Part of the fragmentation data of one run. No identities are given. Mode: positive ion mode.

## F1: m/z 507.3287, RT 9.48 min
149.0240, 13 / 153.0916, 10 /
198.1459, 7 / 198.9386, 8 /
220.9025, 7 / 236.9268, 8 /
279.0473, 9 / 287.2296, 7 /
290.9811, 8 / 294.1226, 8 /
301.1334, 7 / 307.1812, 7 /
328.2130, 7 / 335.1306, 7 /
341.1713, 7 / 341.8268, 8 /
369.0782, 7 / 369.1125, 7 /
370.9211, 8 / 409.1658, 7 /
444.8903, 9 / 507.3257, 100

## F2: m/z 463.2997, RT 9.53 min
86.9961, 8 / 111.0414, 9 /
156.0757, 10 / 157.0247, 8 /
193.9670, 9 / 199.8733, 10 /
203.9888, 8 / 215.1062, 10 /
219.8904, 8 / 225.1326, 8 /
236.9972, 8 / 252.9144, 8 /
260.1220, 9 / 264.2805, 10 /
267.7527, 9 / 279.0513, 9 /
289.8125, 9 / 292.9545, 9 /
299.8226, 9 / 309.1737, 9 /
326.0559, 9 / 463.3004, 100

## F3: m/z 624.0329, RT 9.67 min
331.9518, 2 / 393.9698, 3 /
413.9753, 2 / 455.9866, 2 /
475.9922, 3 / 477.9885, 5 /
540.0049, 11 / 558.0150, 4 /
622.0293, 100 / 624.0331, 2

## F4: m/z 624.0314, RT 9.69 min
393.9706, 3 / 413.9765, 2 /
415.9707, 3 / 455.9867, 3 /
475.9930, 4 / 477.9883, 6 /
540.0042, 13 / 558.0146, 5 /
622.0284, 100 / 624.0318, 3

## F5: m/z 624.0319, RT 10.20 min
393.9703, 3 / 415.9691, 2 /
455.9869, 3 / 475.9924, 4 /
477.9868, 5 / 540.0043, 14 /
558.0133, 5 / 622.0287, 100 /
624.0345, 2

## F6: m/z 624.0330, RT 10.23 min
331.9533, 2 / 393.9696, 3 /
413.9742, 2 / 455.9865, 2 /
475.9933, 3 / 477.9891, 5 /
540.0041, 10 / 558.0146, 4 /
622.0292, 100 / 624.0315, 3

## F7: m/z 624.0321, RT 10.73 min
331.9526, 2 / 393.9702, 4 /
413.9760, 2 / 415.9723, 2 /
455.9869, 3 / 475.9921, 3 /
477.9881, 6 / 540.0052, 13 /
541.0068, 2 / 558.0141, 5 /
622.0289, 100 / 624.0323, 3

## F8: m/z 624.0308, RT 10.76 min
393.9688, 3 / 455.9856, 3 /
475.9914, 3 / 477.9879, 5 /
540.0052, 13 / 558.0148, 5 /
622.0286, 100 / 624.0315, 2

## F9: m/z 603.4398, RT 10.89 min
148.9149, 10 / 151.1500, 8 /
153.0474, 8 / 177.0120, 8 /
184.0735, 9 / 189.0364, 8 /
239.9718, 8 / 291.2322, 10 /
325.2279, 8 / 331.2523, 8 /
363.8690, 8 / 377.8828, 8 /
405.8675, 14 / 417.8564, 14 /
496.7976, 9 / 496.8286, 11 /
503.3675, 8 / 526.0953, 9 /
527.6832, 8 / 564.6887, 8 /
568.2985, 8 / 603.4442, 100

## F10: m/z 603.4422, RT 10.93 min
152.0286, 9 / 153.0892, 15 /
237.9806, 9 / 246.8782, 8 /
255.2274, 10 / 301.0733, 15 /
311.0815, 10 / 330.9991, 9 /
344.9542, 9 / 392.9136, 11 /
394.9336, 9 / 403.1290, 11 /
423.2411, 9 / 427.9981, 9 /
432.6783, 10 / 434.1184, 10 /
438.2282, 11 / 447.1153, 10 /
478.9247, 10 / 479.0204, 10 /
585.2402, 11 / 603.4427, 100

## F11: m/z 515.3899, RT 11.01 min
124.0822, 8 / 157.0969, 9 /
158.9009, 11 / 158.9585, 9 /
175.0394, 10 / 187.0466, 11 /
195.0190, 8 / 199.0228, 9 /
240.8533, 9 / 282.8903, 13 /
288.9334, 11 / 294.9517, 9 /
310.9659, 9 / 313.0128, 9 /
321.0182, 9 / 328.2224, 10 /
337.1609, 9 / 355.2152, 10 /
369.8004, 10 / 384.7311, 12 /
421.8315, 9 / 515.3901, 100

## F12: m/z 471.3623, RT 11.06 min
131.9370, 12 / 173.0909, 9 /
175.0000, 9 / 176.9819, 11 /
188.9982, 18 / 203.0984, 9 /
256.9102, 10 / 267.8244, 9 /
277.1559, 10 / 278.9425, 10 /
280.1445, 11 / 284.8093, 9 /
308.8140, 10 / 341.7095, 9 /
348.6995, 10 / 350.7898, 10 /
357.2150, 10 / 419.1659, 10 /
428.2122, 11 / 429.9415, 9 /
442.4037, 9 / 471.3644, 100

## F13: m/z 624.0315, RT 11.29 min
393.9697, 3 / 455.9870, 2 /
475.9921, 3 / 477.9883, 5 /
540.0042, 12 / 558.0159, 4 /
622.0291, 100 / 624.0322, 2

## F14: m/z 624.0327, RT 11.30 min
331.9536, 2 / 393.9696, 4 /
413.9755, 2 / 415.9699, 2 /
455.9859, 3 / 475.9909, 3 /
477.9875, 5 / 540.0047, 14 /
541.0068, 2 / 558.0146, 4 /
622.0283, 100 / 624.0317, 2

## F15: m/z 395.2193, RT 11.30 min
131.0008, 30 / 142.9980, 72 /
145.0164, 32 / 156.9795, 46 /
158.9933, 71 / 167.0344, 53 /
170.9941, 88 / 173.0102, 100 /
174.9892, 89 / 176.9852, 36 /
181.0533, 36 / 184.9845, 90 /
185.0079, 33 / 187.0247, 38 /
189.0059, 80 / 195.0679, 37 /
198.9996, 50 / 199.0251, 53 /
209.0826, 39 / 227.0544, 29 /
313.1648, 52 / 331.1750, 40

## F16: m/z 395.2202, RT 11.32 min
116.9734, 23 / 130.9999, 41 /
143.0011, 19 / 156.9779, 22 /
158.9938, 49 / 167.0098, 20 /
167.0350, 38 / 170.9941, 42 /
173.0091, 49 / 174.9910, 100 /
177.0057, 29 / 181.0520, 24 /
184.9851, 58 / 185.0096, 32 /
186.9843, 19 / 187.0256, 23 /
189.0039, 59 / 191.0013, 20 /
199.0012, 28 / 199.0258, 21 /
313.1640, 37 / 331.1758, 29

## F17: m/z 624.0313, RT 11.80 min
393.9700, 3 / 413.9757, 2 /
455.9849, 3 / 475.9921, 4 /
477.9881, 6 / 540.0044, 12 /
558.0157, 4 / 622.0287, 100 /
624.0309, 3

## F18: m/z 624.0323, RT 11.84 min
393.9698, 4 / 413.9760, 2 /
455.9847, 2 / 475.9916, 3 /
477.9881, 5 / 540.0051, 12 /
558.0144, 4 / 622.0289, 100 /
624.0309, 3

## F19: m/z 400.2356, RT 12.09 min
98.9620, 23 / 115.9619, 100 /
116.9715, 29 / 117.9587, 31 /
119.9531, 26 / 128.9583, 19 /
131.9749, 22 / 184.9931, 16 /
200.9990, 23 / 210.0116, 17 /
241.1989, 16 / 245.9368, 17 /
247.9282, 31 / 271.9309, 16 /
274.9285, 19 / 292.9341, 17 /
308.9593, 16 / 309.9522, 25 /
311.9832, 20 / 353.9538, 22 /
371.9632, 17 / 393.9637, 19

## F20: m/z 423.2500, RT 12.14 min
130.9997, 37 / 142.9984, 27 /
153.0207, 28 / 156.9791, 35 /
158.9941, 96 / 169.0192, 27 /
170.9937, 64 / 172.9900, 35 /
173.0093, 80 / 174.9895, 92 /
176.9856, 52 / 181.0512, 49 /
184.9832, 100 / 185.0103, 56 /
189.0034, 87 / 191.0005, 33 /
199.0260, 72 / 203.0203, 33 /
213.0432, 27 / 341.1980, 40 /
359.2061, 47 / 361.2062, 35

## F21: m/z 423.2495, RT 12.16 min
130.9993, 23 / 132.9956, 22 /
142.9996, 23 / 156.9778, 28 /
158.9936, 69 / 160.9909, 30 /
167.0349, 22 / 170.9952, 70 /
173.0095, 69 / 174.9884, 100 /
176.9830, 27 / 177.0060, 48 /
181.0518, 28 / 183.0491, 27 /
184.9857, 58 / 185.0099, 48 /
187.0227, 32 / 189.0059, 68 /
199.0011, 28 / 199.0240, 30 /
213.0395, 33 / 341.1966, 31

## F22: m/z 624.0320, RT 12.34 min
331.9518, 2 / 393.9696, 4 /
413.9742, 3 / 415.9714, 2 /
455.9853, 3 / 475.9923, 3 /
477.9872, 5 / 540.0052, 14 /
558.0148, 4 / 622.0287, 100 /
624.0331, 2

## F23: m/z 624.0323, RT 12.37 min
393.9694, 3 / 413.9757, 2 /
415.9714, 2 / 455.9862, 4 /
475.9922, 3 / 477.9874, 6 /
540.0038, 14 / 558.0145, 5 /
622.0281, 100 / 624.0311, 3

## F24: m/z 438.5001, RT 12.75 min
109.1165, 10 / 126.9796, 9 /
142.0061, 10 / 149.0216, 9 /
156.9774, 9 / 172.9915, 10 /
176.9851, 10 / 181.0493, 9 /
184.8923, 9 / 188.9681, 10 /
199.0215, 10 / 200.9962, 9 /
209.0879, 11 / 233.9866, 10 /
243.0640, 10 / 270.0834, 11 /
270.3126, 17 / 276.9573, 9 /
347.0062, 9 / 349.1721, 11 /
373.1872, 9 / 438.5004, 100

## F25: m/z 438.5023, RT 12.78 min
149.0196, 17 / 172.9862, 7 /
185.0042, 8 / 191.0055, 7 /
195.0689, 7 / 200.9905, 7 /
202.0458, 9 / 203.0230, 7 /
207.0318, 7 / 255.0114, 7 /
270.3250, 8 / 281.1310, 8 /
327.1838, 9 / 331.1692, 8 /
346.2030, 7 / 351.1693, 8 /
352.1832, 9 / 355.8034, 7 /
367.1942, 9 / 386.8104, 8 /
399.1834, 7 / 438.4999, 100

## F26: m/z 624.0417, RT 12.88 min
331.9583, 2 / 393.9764, 4 /
413.9825, 3 / 415.9777, 2 /
455.9933, 3 / 475.9994, 4 /
477.9950, 7 / 540.0132, 13 /
558.0242, 6 / 622.0386, 100

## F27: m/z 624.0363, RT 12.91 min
393.9716, 3 / 413.9769, 2 /
415.9729, 2 / 455.9901, 3 /
475.9956, 3 / 477.9916, 6 /
540.0083, 15 / 541.0101, 2 /
558.0184, 5 / 622.0314, 100 /
624.0358, 3

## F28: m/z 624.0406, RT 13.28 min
331.9559, 3 / 351.9633, 2 /
393.9740, 4 / 413.9802, 2 /
415.9766, 2 / 455.9912, 4 /
475.9972, 4 / 477.9937, 7 /
540.0110, 16 / 541.0138, 2 /
558.0213, 5 / 622.0362, 100 /
624.0392, 2

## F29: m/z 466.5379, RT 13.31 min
72.0848, 11 / 116.0693, 8 /
130.0009, 11 / 141.9442, 11 /
173.0018, 9 / 174.9867, 9 /
189.0227, 8 / 197.0647, 8 /
205.0550, 8 / 209.0881, 8 /
217.8791, 8 / 220.1855, 9 /
241.0666, 9 / 251.0627, 10 /
261.2266, 10 / 296.3231, 8 /
298.3466, 9 / 299.3625, 8 /
305.6756, 8 / 403.7338, 9 /
451.2969, 9 / 466.5397, 100

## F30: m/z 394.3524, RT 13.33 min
131.0093, 5 / 134.0985, 22 /
139.0044, 4 / 158.9973, 7 /
166.9384, 4 / 167.0128, 4 /
170.9986, 6 / 175.9902, 4 /
184.8947, 4 / 186.9860, 5 /
187.0307, 4 / 195.8588, 6 /
199.0065, 5 / 213.0414, 9 /
213.2684, 4 / 267.0617, 6 /
308.2413, 5 / 322.2519, 7 /
323.2631, 13 / 347.2307, 6 /
367.3529, 5 / 394.3513, 100

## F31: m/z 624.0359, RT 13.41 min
393.9718, 4 / 413.9771, 3 /
415.9723, 2 / 455.9895, 4 /
475.9959, 3 / 477.9906, 7 /
540.0088, 14 / 541.0077, 2 /
558.0190, 4 / 622.0323, 100 /
624.0366, 2

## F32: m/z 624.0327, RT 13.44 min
393.9694, 4 / 413.9753, 2 /
415.9725, 2 / 455.9871, 3 /
475.9942, 3 / 477.9895, 4 /
540.0056, 12 / 558.0170, 4 /
622.0295, 100 / 624.0313, 2

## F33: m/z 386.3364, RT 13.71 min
116.0537, 10 / 130.9944, 7 /
146.9118, 8 / 149.1149, 8 /
162.0495, 8 / 170.1467, 10 /
184.8858, 11 / 186.1352, 8 /
216.0586, 9 / 227.0703, 8 /
230.2172, 8 / 266.9117, 8 /
276.7728, 9 / 288.1474, 8 /
288.8361, 11 / 301.9265, 9 /
316.1688, 8 / 333.2165, 9 /
348.0924, 10 / 370.3743, 9 /
384.1259, 8 / 386.3369, 100

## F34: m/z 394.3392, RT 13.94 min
106.0614, 9 / 116.0530, 8 /
116.9735, 9 / 126.9642, 8 /
134.0943, 35 / 135.1022, 9 /
149.0218, 8 / 156.9725, 8 /
157.0124, 8 / 158.0153, 7 /
160.9976, 8 / 174.9835, 8 /
189.0035, 10 / 190.9020, 8 /
203.0164, 9 / 206.1177, 8 /
229.0743, 8 / 281.2248, 10 /
323.2445, 17 / 333.9371, 8 /
347.2069, 10 / 394.3389, 100

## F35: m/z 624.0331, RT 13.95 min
331.9522, 2 / 393.9689, 3 /
413.9765, 3 / 455.9860, 3 /
475.9949, 2 / 477.9879, 5 /
540.0051, 15 / 558.0135, 5 /
622.0288, 100 / 624.0305, 3

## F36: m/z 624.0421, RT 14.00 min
331.9572, 2 / 393.9760, 4 /
413.9810, 3 / 455.9939, 3 /
476.0007, 3 / 477.9947, 5 /
540.0145, 13 / 558.0240, 5 /
622.0384, 100 / 624.0436, 3

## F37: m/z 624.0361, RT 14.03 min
393.9712, 4 / 413.9781, 3 /
415.9744, 2 / 455.9878, 3 /
475.9956, 4 / 477.9915, 6 /
540.0086, 13 / 558.0190, 5 /
622.0322, 100

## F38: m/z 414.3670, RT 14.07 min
116.0509, 14 / 126.0644, 7 /
128.1148, 7 / 128.1463, 8 /
130.1613, 10 / 153.0958, 9 /
167.0887, 8 / 172.1119, 14 /
173.0089, 7 / 173.1134, 7 /
178.1289, 7 / 190.9000, 7 /
200.9895, 9 / 231.0392, 9 /
244.1765, 8 / 249.9880, 10 /
270.9909, 7 / 283.8960, 9 /
284.7976, 8 / 301.1787, 7 /
396.2990, 8 / 414.3690, 100

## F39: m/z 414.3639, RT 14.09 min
107.9639, 10 / 116.0488, 16 /
162.0733, 9 / 162.9069, 8 /
171.8008, 9 / 180.9684, 11 /
181.0486, 9 / 184.8865, 9 /
204.0531, 10 / 204.0792, 8 /
208.0621, 8 / 237.7554, 10 /
239.9642, 8 / 243.2113, 8 /
247.0923, 8 / 289.2089, 8 /
315.2335, 8 / 372.2401, 9 /
385.3232, 8 / 399.3390, 8 /
412.2722, 11 / 414.3627, 100

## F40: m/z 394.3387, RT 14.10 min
134.0926, 17 / 135.0948, 7 /
149.0164, 8 / 154.9934, 7 /
158.9631, 16 / 171.0070, 8 /
173.1347, 7 / 181.0478, 7 /
191.8996, 7 / 215.0323, 8 /
225.8836, 7 / 228.1147, 7 /
229.0674, 7 / 271.1182, 7 /
294.0286, 7 / 303.2281, 13 /
323.2555, 7 / 324.2574, 7 /
349.2237, 14 / 349.9794, 9 /
389.1133, 7 / 394.3381, 100

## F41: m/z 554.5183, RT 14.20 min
158.9604, 48 / 184.8879, 13 /
187.0184, 11 / 190.8984, 14 /
255.0509, 10 / 256.0073, 10 /
261.0988, 11 / 279.1926, 10 /
296.2890, 13 / 325.0991, 14 /
325.1796, 10 / 334.3134, 10 /
340.9461, 17 / 384.2169, 13 /
387.2723, 14 / 483.3276, 15 /
507.4195, 10 / 551.3271, 17 /
551.4172, 13 / 552.5128, 20 /
552.8464, 10 / 554.5151, 100

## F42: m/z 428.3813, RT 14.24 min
156.1269, 5 / 158.0177, 7 /
158.9610, 6 / 172.0098, 5 /
173.0777, 6 / 176.0717, 6 /
183.9951, 5 / 184.8811, 5 /
219.9695, 5 / 230.1525, 6 /
234.9874, 6 / 237.9585, 5 /
246.1005, 6 / 261.0774, 6 /
276.9563, 5 / 287.1612, 5 /
297.1120, 5 / 315.1921, 11 /
344.8086, 6 / 412.3260, 5 /
423.1978, 5 / 428.3805, 100

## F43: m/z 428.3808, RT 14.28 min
132.9830, 8 / 134.9662, 7 /
145.0141, 8 / 158.9631, 16 /
161.1342, 8 / 172.9840, 7 /
177.0891, 7 / 191.1771, 7 /
220.8613, 7 / 223.0290, 8 /
230.0385, 7 / 266.1255, 10 /
281.9746, 9 / 287.2192, 9 /
299.1514, 7 / 311.1441, 7 /
329.1819, 9 / 330.6730, 10 /
412.3524, 14 / 413.3529, 16 /
426.3000, 8 / 428.3823, 100

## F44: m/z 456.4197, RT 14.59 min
124.0489, 10 / 143.0291, 11 /
146.9158, 11 / 158.9644, 16 /
190.8980, 11 / 219.0573, 9 /
244.1657, 10 / 251.9768, 9 /
255.0499, 8 / 284.8130, 9 /
287.1256, 8 / 313.1679, 9 /
350.9465, 13 / 402.2400, 11 /
417.3938, 11 / 440.3745, 9 /
441.4012, 11 / 453.3243, 12 /
454.3447, 11 / 454.4041, 12 /
454.4455, 13 / 456.4204, 100

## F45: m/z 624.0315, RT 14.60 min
331.9496, 2 / 351.9602, 3 /
393.9699, 4 / 413.9776, 4 /
415.9727, 2 / 455.9833, 4 /
475.9927, 3 / 477.9900, 6 /
540.0045, 14 / 541.0089, 3 /
558.0172, 6 / 622.0288, 100 /
624.0368, 4

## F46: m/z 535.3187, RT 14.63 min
147.0145, 16 / 158.9628, 14 /
168.1037, 12 / 176.0667, 13 /
201.1063, 11 / 202.8663, 13 /
221.0889, 12 / 259.1870, 11 /
268.8209, 13 / 271.1497, 11 /
285.8134, 11 / 287.1019, 21 /
318.7859, 13 / 401.2677, 13 /
450.2104, 13 / 472.2192, 14 /
487.3664, 12 / 502.0754, 12 /
503.2029, 14 / 531.3703, 12 /
533.4833, 16 / 535.3187, 100

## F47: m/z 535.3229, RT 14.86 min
159.8022, 9 / 161.0181, 9 /
183.0694, 10 / 184.8887, 11 /
199.0647, 11 / 199.1102, 10 /
226.9442, 9 / 240.8477, 9 /
316.0171, 9 / 323.1953, 10 /
326.2076, 9 / 334.8117, 9 /
343.2206, 13 / 355.2596, 20 /
379.7990, 9 / 403.0742, 11 /
409.1711, 11 / 487.3278, 10 /
500.5142, 11 / 533.3346, 11 /
533.4933, 9 / 535.3229, 100

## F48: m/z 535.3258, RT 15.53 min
165.0254, 10 / 169.0975, 10 /
172.9918, 11 / 191.8980, 10 /
200.9627, 10 / 218.0788, 8 /
227.0578, 10 / 233.0727, 15 /
284.9540, 9 / 300.7773, 11 /
301.1325, 11 / 301.2222, 10 /
329.1903, 20 / 369.1591, 11 /
389.1880, 12 / 400.1420, 9 /
408.7796, 10 / 465.0550, 10 /
496.2625, 9 / 532.4069, 17 /
533.4734, 14 / 535.3204, 100

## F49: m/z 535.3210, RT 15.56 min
135.0005, 12 / 170.0967, 13 /
223.0352, 9 / 232.0662, 9 /
270.9600, 9 / 302.2096, 10 /
313.1575, 13 / 325.0738, 10 /
339.1609, 10 / 355.2607, 10 /
369.2125, 12 / 389.0428, 10 /
399.1564, 9 / 469.2868, 12 /
475.3650, 10 / 484.5054, 9 /
489.3248, 12 / 498.3547, 9 /
531.4807, 9 / 533.3359, 10 /
533.4861, 9 / 535.3234, 100

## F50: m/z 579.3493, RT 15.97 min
158.9638, 15 / 174.9949, 9 /
223.0618, 9 / 328.2459, 13 /
357.1965, 8 / 373.2255, 8 /
397.2563, 8 / 414.0704, 8 /
435.1259, 9 / 444.1450, 8 /
479.3082, 8 / 505.3323, 11 /
508.2499, 9 / 520.2173, 8 /
532.3332, 9 / 533.0443, 9 /
576.4060, 15 / 576.5695, 8 /
576.7986, 10 / 577.2904, 9 /
577.3376, 11 / 579.3449, 100

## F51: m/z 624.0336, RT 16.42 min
393.9691, 3 / 415.9724, 2 /
455.9871, 3 / 475.9929, 4 /
477.9886, 5 / 540.0057, 11 /
558.0155, 4 / 622.0289, 100 /
624.0326, 3

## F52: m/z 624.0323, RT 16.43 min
331.9530, 2 / 393.9692, 4 /
413.9750, 2 / 455.9860, 3 /
475.9926, 3 / 477.9886, 5 /
540.0050, 13 / 558.0143, 5 /
622.0289, 100 / 624.0321, 2

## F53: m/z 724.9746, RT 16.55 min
99.9806, 12 / 155.1743, 11 /
248.9060, 12 / 252.1403, 11 /
255.1128, 12 / 355.1212, 13 /
382.8017, 11 / 473.1690, 15 /
485.8044, 11 / 494.2660, 11 /
584.0620, 11 / 661.9741, 13 /
681.9576, 17 / 682.9559, 13 /
683.9557, 11 / 688.8041, 13 /
701.9556, 100 / 702.9616, 14 /
703.9569, 52 / 711.9542, 18 /
713.9486, 12 / 724.9745, 20

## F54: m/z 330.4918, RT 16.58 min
111.8913, 12 / 156.8908, 12 /
162.8798, 14 / 165.1086, 9 /
172.8622, 55 / 173.8641, 14 /
180.8883, 12 / 189.8788, 14 /
190.8710, 100 / 192.9114, 14 /
200.8684, 24 / 201.8644, 20 /
202.8696, 25 / 208.8810, 61 /
218.8682, 18 / 226.8935, 28 /
246.8612, 37 / 251.0399, 10 /
254.8875, 32 / 264.8693, 31 /
282.8845, 14 / 283.8891, 11

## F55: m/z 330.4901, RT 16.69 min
127.8858, 16 / 144.8625, 21 /
171.8635, 17 / 172.8603, 75 /
190.8716, 100 / 191.8713, 16 /
200.8673, 23 / 202.8709, 48 /
204.8739, 19 / 208.8804, 85 /
218.8666, 18 / 218.9018, 18 /
219.8748, 17 / 220.8795, 22 /
226.8905, 41 / 227.8994, 22 /
236.8738, 16 / 237.8820, 18 /
246.8627, 34 / 254.8874, 19 /
264.8696, 51 / 282.8784, 38

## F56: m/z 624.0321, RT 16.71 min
393.9697, 3 / 455.9869, 3 /
475.9915, 3 / 477.9872, 4 /
540.0044, 11 / 558.0142, 3 /
622.0283, 100 / 624.0308, 2

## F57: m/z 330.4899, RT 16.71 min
156.8658, 22 / 171.8635, 26 /
172.8612, 60 / 173.8635, 19 /
174.8996, 23 / 190.8705, 100 /
200.8659, 41 / 201.8640, 20 /
202.8725, 45 / 204.8729, 24 /
208.8824, 69 / 210.8589, 25 /
218.8677, 37 / 220.8809, 18 /
226.8899, 48 / 228.8676, 18 /
236.8726, 23 / 246.8619, 42 /
247.8625, 18 / 254.8827, 19 /
264.8695, 52 / 282.8722, 33

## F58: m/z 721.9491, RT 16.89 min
201.8788, 12 / 208.8777, 11 /
306.9019, 12 / 320.8252, 12 /
363.8719, 13 / 381.7869, 12 /
382.0122, 13 / 463.7038, 12 /
472.7059, 13 / 543.9791, 14 /
547.0385, 18 / 554.6663, 12 /
564.3047, 14 / 582.0181, 19 /
619.4136, 12 / 622.0361, 22 /
655.9675, 14 / 675.3320, 12 /
681.9546, 21 / 701.9666, 100 /
702.1021, 14 / 711.9654, 15

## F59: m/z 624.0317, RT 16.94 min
331.9526, 2 / 393.9686, 4 /
413.9743, 2 / 415.9705, 2 /
455.9849, 3 / 475.9906, 3 /
477.9874, 6 / 540.0035, 15 /
558.0140, 5 / 622.0283, 100 /
624.0311, 2

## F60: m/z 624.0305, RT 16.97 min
393.9688, 3 / 455.9861, 3 /
475.9926, 3 / 477.9866, 5 /
540.0042, 11 / 558.0148, 4 /
622.0286, 100 / 624.0305, 2

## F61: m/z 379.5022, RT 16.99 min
115.9579, 100 / 125.9889, 17 /
133.9691, 48 / 186.9630, 15 /
204.8898, 16 / 212.9091, 21 /
222.9079, 14 / 229.9199, 17 /
240.9071, 14 / 245.9336, 14 /
247.9311, 34 / 271.9644, 14 /
274.9331, 15 / 287.9446, 15 /
289.9420, 18 / 295.9695, 19 /
311.9476, 15 / 329.9604, 15 /
337.1775, 22 / 355.1877, 18 /
373.9632, 16 / 375.9561, 19

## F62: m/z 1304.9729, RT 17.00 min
128.8723, 3 / 132.9707, 3 /
227.0928, 3 / 250.8979, 3 /
274.0138, 3 / 582.0118, 4 /
622.0249, 4 / 637.9385, 4 /
642.5557, 3 / 681.9612, 3 /
683.9456, 8 / 685.9434, 11 /
701.9562, 100 / 702.9623, 15 /
703.9571, 31 / 704.9636, 7 /
711.9478, 16 / 713.9529, 4 /
739.9451, 4 / 935.3591, 3 /
1095.2181, 3 / 1304.9752, 12

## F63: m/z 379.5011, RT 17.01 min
113.9643, 18 / 115.9581, 100 /
133.9696, 25 / 149.0213, 15 /
151.9743, 16 / 204.8845, 26 /
229.9227, 35 / 247.9305, 20 /
249.9008, 15 / 253.8773, 15 /
269.9360, 18 / 274.9721, 16 /
291.9783, 18 / 313.1984, 20 /
316.9781, 25 / 331.1304, 18 /
331.2137, 20 / 331.9499, 16 /
332.9377, 22 / 355.1945, 18 /
373.9574, 17 / 375.9548, 26

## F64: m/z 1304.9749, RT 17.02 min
318.9315, 4 / 363.7849, 4 /
393.7223, 4 / 426.7125, 4 /
622.0252, 6 / 664.0178, 4 /
665.9503, 4 / 681.9509, 4 /
683.9485, 12 / 684.9459, 5 /
685.9494, 10 / 701.9579, 100 /
702.9619, 25 / 703.9583, 48 /
704.0420, 4 / 704.9602, 11 /
711.9535, 12 / 712.9342, 7 /
712.9813, 5 / 713.9501, 11 /
829.5532, 4 / 1304.9680, 12

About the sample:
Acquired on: maXis
Study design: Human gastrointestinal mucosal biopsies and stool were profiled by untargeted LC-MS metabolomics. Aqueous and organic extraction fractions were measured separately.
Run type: blank
Method: aqueous extract, maXis
Dataset: Human dataset
